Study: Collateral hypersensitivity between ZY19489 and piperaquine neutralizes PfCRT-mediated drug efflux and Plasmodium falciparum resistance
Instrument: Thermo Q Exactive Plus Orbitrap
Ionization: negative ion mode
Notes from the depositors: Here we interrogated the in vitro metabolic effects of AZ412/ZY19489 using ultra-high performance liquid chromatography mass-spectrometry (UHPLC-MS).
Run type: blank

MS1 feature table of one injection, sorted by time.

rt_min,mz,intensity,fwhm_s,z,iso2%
21.57,313.240,9.8e4,15,-,-
21.58,485.434,1.3e5,12,1,-
21.58,418.294,7.9e4,5,-,-
21.58,458.362,7.5e4,9,-,-
21.58,468.363,5.3e4,10,-,-
21.58,654.582,4.9e4,15,-,-
21.58,515.364,4.9e4,12,-,-
21.59,271.229,4.3e5,5,1,-
21.59,443.387,1.7e5,9,-,-
21.59,441.371,1.5e5,12,1,-
21.59,397.382,1.2e5,8,1,-
21.59,500.409,1.0e5,9,-,-
21.59,349.251,8.6e4,7,-,-
21.59,582.451,6.2e4,11,-,-
21.60,492.408,2.3e5,14,1,-
21.61,395.366,1.9e5,7,1,-
21.61,611.156,1.4e5,5,1,-
21.61,460.377,5.2e4,8,-,-
21.62,433.358,4.2e5,8,1,31
21.62,390.250,2.3e5,5,1,-
21.62,785.702,1.5e5,5,1,-
21.62,345.245,9.3e4,5,-,-
21.62,552.404,7.3e4,12,-,-
21.62,783.698,6.2e4,5,1,-
21.62,444.390,5.6e4,10,-,-
21.62,366.228,5.3e4,4,-,-
21.62,421.346,5.2e4,17,-,-
21.63,346.242,4.2e5,6,1,-
21.63,554.456,1.9e5,8,1,-
21.63,407.270,8.3e4,7,-,-
21.64,381.233,1.9e5,5,1,-
21.64,877.773,1.6e5,5,1,-
21.64,485.351,1.2e5,7,1,-
21.64,389.253,1.1e5,5,-,-
21.64,663.571,9.9e4,4,1,-
21.64,759.668,8.9e4,6,1,-
21.64,531.424,6.8e4,6,-,-
21.64,379.343,6.0e4,7,-,-
21.64,530.411,6.0e4,6,-,-
21.64,516.395,5.4e4,12,-,-
21.64,320.062,4.8e4,37,-,-
21.65,532.420,4.8e5,5,-,-
21.65,424.346,4.8e5,7,1,-
21.65,568.508,4.5e5,14,1,-
21.65,806.739,4.1e5,5,1,17
21.65,855.792,3.6e5,5,1,19
21.65,416.314,2.8e5,6,-,-
21.65,465.306,1.8e5,10,1,-
21.65,466.392,1.2e5,7,1,-
21.65,625.339,1.0e5,6,-,-
21.65,560.412,6.3e4,5,-,-
21.65,423.361,5.8e4,13,-,-
21.65,605.415,5.7e4,5,-,-
21.65,459.338,2.3e5,6,1,31
21.65,441.407,1.2e5,6,1,-
21.65,561.408,8.3e4,5,-,-
21.65,493.402,7.2e4,10,-,-
21.65,420.278,6.6e4,9,-,-
21.65,851.761,5.9e4,3,-,-
21.65,547.432,5.3e4,6,-,-
21.65,605.492,5.0e4,6,-,-
21.66,286.240,3.8e5,6,1,-
21.66,378.339,2.4e5,7,-,-
21.66,417.335,1.4e5,10,-,-
21.66,503.425,1.4e5,6,1,-
21.66,463.369,7.6e4,6,-,-
21.66,348.258,7.1e4,6,-,-
21.66,392.265,6.9e4,5,-,-
21.66,630.526,6.1e4,15,-,-
21.66,586.518,5.6e4,6,-,-
21.66,743.490,5.3e4,30,-,-
21.66,448.356,5.1e4,8,-,-
21.67,416.285,1.5e5,9,-,-
21.67,460.291,1.0e5,8,-,-
21.67,449.341,1.0e5,8,-,-
21.67,456.335,5.7e4,11,-,-
21.68,357.314,1.8e5,8,1,-
21.68,510.418,6.6e4,7,-,-
21.68,510.429,6.0e4,6,-,-
21.68,453.408,5.1e4,6,-,-
21.68,463.357,5.0e4,41,-,-
21.69,373.272,1.6e5,6,1,-
21.69,297.281,7.3e4,16,-,-
21.69,459.295,5.2e4,7,-,-
21.70,487.397,8.7e4,35,-,-
21.70,452.340,7.6e4,21,-,-
21.70,468.383,5.9e4,8,-,-
21.71,481.367,2.1e5,14,1,-
21.71,338.272,1.3e5,7,1,-
21.71,470.398,1.2e5,8,1,-
21.71,473.398,6.9e4,17,-,-
21.72,297.245,2.2e5,6,1,-
21.72,582.524,6.1e4,26,-,-
21.73,478.392,7.2e4,14,-,-
21.73,556.472,6.6e4,21,-,-
21.73,429.371,5.7e4,15,-,-
21.74,486.393,2.8e5,45,-,-
21.74,442.367,1.5e5,6,1,-
21.74,500.372,1.2e5,14,1,-
21.74,379.298,1.2e5,7,1,-
21.74,425.377,6.6e4,9,-,-
21.74,478.319,6.4e4,5,-,-
21.74,426.372,6.2e4,14,-,-
21.74,442.316,5.1e4,8,-,-
21.75,499.341,7.5e4,8,-,-
21.75,425.268,6.6e4,5,-,-
21.75,507.346,5.0e4,10,-,-
21.75,472.414,4.8e4,8,-,-
21.76,272.224,4.5e5,6,1,-
21.76,519.401,3.6e5,6,1,-
21.76,518.405,1.7e5,5,-,-
21.76,443.313,1.1e5,10,-,-
21.76,378.250,7.9e4,5,-,-
21.76,317.261,6.2e4,6,-,-
21.76,611.324,5.1e4,4,-,-
21.77,509.365,3.8e5,6,1,-
21.77,495.380,3.5e5,6,1,-
21.77,399.306,2.2e5,10,-,-
21.77,334.242,9.4e4,5,-,-
21.77,425.260,8.4e4,5,-,-
21.77,827.761,7.2e4,5,1,-
21.77,377.283,6.5e4,7,-,-
21.77,415.309,6.4e4,10,-,-
21.77,397.334,6.2e4,25,-,-
21.77,449.353,5.7e4,18,-,-
21.77,471.336,5.3e4,7,-,-
21.77,412.273,4.9e4,10,-,-
21.78,451.357,1.5e5,10,1,-
21.78,517.441,1.1e5,6,1,-
21.78,782.501,8.3e4,40,-,-
21.78,295.240,5.6e4,6,-,-
21.78,745.506,5.0e4,35,-,-
21.79,483.346,4.1e5,7,1,-
21.79,561.449,5.6e4,5,-,-
21.79,606.452,5.4e4,7,-,-
21.80,428.315,3.9e5,7,1,-
21.80,339.303,2.5e5,7,1,-
21.81,459.338,2.1e5,5,1,29
21.81,416.304,6.6e4,7,-,-
21.81,423.361,5.1e4,7,-,-
21.82,769.506,6.8e4,39,-,-
21.83,579.477,1.5e5,23,1,-
21.83,596.576,1.4e5,8,1,-
21.83,486.430,5.3e4,11,-,-
21.84,304.230,2.2e5,7,1,-
21.84,447.363,1.4e5,5,1,-
21.84,299.260,1.1e5,6,-,-
21.84,552.440,6.5e4,7,-,-
21.84,421.322,5.9e4,5,-,-
21.85,389.291,1.6e5,9,1,-
21.85,340.251,6.2e4,10,-,-
21.85,388.294,6.1e4,9,-,-
21.86,554.493,2.0e5,11,1,-
21.86,496.378,6.6e4,6,-,-
21.86,388.288,5.0e4,9,-,-
21.87,559.435,2.7e5,6,1,-
21.87,344.287,1.6e5,11,1,82
21.87,365.269,1.3e5,12,1,-
21.87,529.344,6.0e4,7,-,-
21.87,450.325,4.8e4,6,-,-
21.88,457.403,3.5e5,7,1,-
21.88,359.293,1.3e5,18,1,-
21.88,535.450,5.7e4,11,-,-
21.89,297.245,2.0e5,6,1,-
21.89,425.304,1.2e5,7,1,-
21.89,365.283,9.2e4,7,-,-
21.89,392.330,6.0e4,6,-,-
21.89,535.391,5.6e4,7,-,-
21.90,385.309,1.8e5,7,1,-
21.90,530.461,1.2e5,9,-,-
21.90,379.254,9.8e4,12,-,-
21.92,382.298,3.0e5,6,1,-
21.92,433.359,1.1e5,9,1,29
21.92,408.314,9.8e4,12,1,-
21.92,565.428,9.6e4,9,1,-
21.92,551.443,8.6e4,9,-,-
21.93,351.223,2.5e5,6,1,-
21.93,575.464,7.0e4,10,-,-
21.94,614.514,5.3e4,15,1,-
21.95,521.398,2.1e5,6,1,-
21.95,538.461,6.6e4,10,-,-
21.96,484.378,4.2e5,7,1,-
21.96,431.343,3.0e5,7,1,28
21.96,445.323,1.6e5,8,1,48
21.96,346.240,1.6e5,6,1,-
21.96,445.359,1.2e5,6,1,35
21.96,758.501,9.1e4,38,-,-
21.96,460.334,7.8e4,6,-,-
21.96,509.434,7.7e4,14,1,-
21.96,393.351,7.3e4,21,-,-
21.96,514.380,6.5e4,11,1,-
21.96,500.326,6.3e4,7,-,-
21.96,590.470,5.8e4,10,-,-
21.97,476.281,1.8e5,6,1,32
21.97,465.349,5.5e4,9,-,-
21.98,321.212,3.1e5,5,1,-
21.98,582.380,6.9e4,11,-,-
21.98,427.357,6.9e4,21,-,-
21.99,327.256,2.2e5,17,1,-
21.99,391.311,9.7e4,10,1,-
21.99,461.318,9.5e4,8,1,26
21.99,363.254,5.9e4,7,-,-
22.00,485.362,3.2e5,7,1,-
22.00,406.346,1.6e5,10,1,-
22.00,431.306,1.3e5,6,1,27
22.00,323.272,7.9e4,17,-,-
22.00,342.271,5.4e4,8,-,-
22.00,504.431,4.9e4,11,-,-
22.00,377.238,4.8e4,6,-,-
22.01,343.268,2.1e5,8,1,-
22.01,462.350,7.6e4,12,-,-
22.01,434.293,5.6e4,7,-,-
22.02,455.351,2.7e5,8,1,-
22.02,528.477,1.8e5,9,1,-
22.02,444.346,1.3e5,8,-,-
22.02,299.260,1.2e5,6,-,-
22.03,363.223,9.4e4,5,-,-
22.03,467.387,4.9e4,16,-,-
22.04,336.256,8.6e4,6,-,-
22.04,338.272,6.6e4,7,-,-
22.05,317.214,3.2e5,14,1,-
22.05,470.435,6.0e4,6,-,-
22.06,498.357,1.2e5,7,-,-
22.07,485.351,1.5e5,6,1,26
22.07,503.426,1.2e5,6,-,-
22.07,625.339,1.2e5,6,1,-
22.07,463.369,8.2e4,5,-,-
22.07,560.412,8.0e4,6,-,-
22.07,538.424,7.9e4,23,1,-
22.07,493.402,7.0e4,7,-,-
22.07,604.420,6.1e4,5,-,-
22.07,531.424,5.9e4,6,-,-
22.07,605.415,5.5e4,6,-,-
22.07,343.298,5.4e4,9,-,-
22.07,586.519,5.3e4,7,-,-
22.07,474.313,5.0e4,7,-,-
22.08,532.420,4.3e5,6,-,-
22.08,855.792,4.0e5,5,1,16
22.08,877.773,2.0e5,5,1,15
22.08,481.403,1.9e5,16,1,-
22.08,771.522,1.5e5,30,1,-
22.08,759.668,1.3e5,6,1,-
22.08,561.408,1.1e5,5,1,-
22.09,547.432,5.5e4,6,-,-
22.10,321.245,5.9e4,6,-,-
22.11,539.445,6.2e4,13,-,-
22.11,433.321,6.2e4,7,-,-
22.11,427.329,4.8e4,5,-,-
22.12,387.325,1.8e5,7,-,-
22.12,783.698,7.1e4,4,1,-
22.13,568.508,4.6e5,13,1,6
22.13,297.245,1.8e5,7,1,-
22.13,630.526,7.0e4,11,1,-
22.13,477.336,6.3e4,7,-,-
22.14,455.424,2.5e5,6,1,-
22.14,401.304,1.3e5,7,1,-
22.14,517.441,5.9e4,7,-,-
22.14,329.193,5.9e4,5,-,-
22.16,395.249,1.7e5,6,1,-
22.16,414.289,1.4e5,6,1,-
22.16,373.309,1.1e5,8,1,-
22.17,526.461,4.2e5,19,1,5
22.17,478.393,1.6e5,7,1,-
22.18,492.408,4.0e5,7,1,-
22.18,482.399,1.9e5,7,1,-
22.18,365.283,7.1e4,7,-,-
22.19,483.383,4.0e5,8,1,-
22.19,458.354,7.2e4,6,-,-
22.19,306.245,5.6e4,6,-,-
22.19,502.417,5.4e4,21,-,-
22.19,589.407,5.2e4,6,-,-
22.21,497.398,2.1e5,7,1,-
22.21,444.347,1.7e5,6,1,-
22.22,411.325,3.1e5,9,1,-
22.22,466.367,1.5e5,6,1,-
22.22,571.446,9.9e4,7,1,-
22.22,510.419,7.4e4,11,1,-
22.24,582.451,8.4e4,11,1,-
22.25,447.346,1.6e5,6,1,-
22.26,441.409,1.2e5,15,1,-
22.26,376.324,6.5e4,9,-,-
22.27,269.250,3.0e5,10,1,-
22.27,299.261,1.3e5,6,1,-
22.27,380.283,1.3e5,12,1,-
22.27,445.359,1.3e5,6,1,29
22.28,380.263,1.1e5,6,1,-
22.28,435.362,9.6e4,6,1,-
22.28,424.271,6.5e4,5,-,-
22.29,463.393,5.0e4,10,-,-
22.30,472.378,1.4e5,9,1,-
22.30,439.276,1.1e5,6,-,-
22.32,460.321,1.2e5,6,1,-
22.32,326.272,1.1e5,8,1,-
22.33,454.357,3.4e5,6,1,-
22.33,289.221,3.3e5,6,1,-
22.33,447.339,3.2e5,10,1,27
22.33,309.206,1.3e5,6,-,-
22.33,333.228,1.3e5,6,1,-
22.33,430.331,1.3e5,8,1,-
22.33,288.224,8.3e4,6,-,-
22.33,332.232,7.0e4,6,-,-
22.33,323.191,6.9e4,6,-,-
22.33,552.477,6.3e4,10,1,-
22.33,430.312,5.7e4,6,-,-
22.34,339.304,1.4e5,10,1,-
22.34,470.443,1.2e5,7,-,-
22.37,531.457,9.0e4,7,1,-
22.37,433.359,7.4e4,8,-,-
22.38,299.203,3.0e5,6,1,-
22.38,361.221,8.4e4,6,-,-
22.39,464.341,6.2e4,6,-,-
22.40,371.330,7.4e4,7,-,-
22.40,483.302,5.7e4,6,-,-
22.42,341.283,1.6e5,7,1,-
22.43,327.303,8.7e4,7,-,-
22.44,398.309,5.5e4,5,-,-
22.45,399.306,2.7e5,6,-,-
22.45,443.313,1.0e5,6,1,-
22.46,473.266,6.7e4,4,-,-
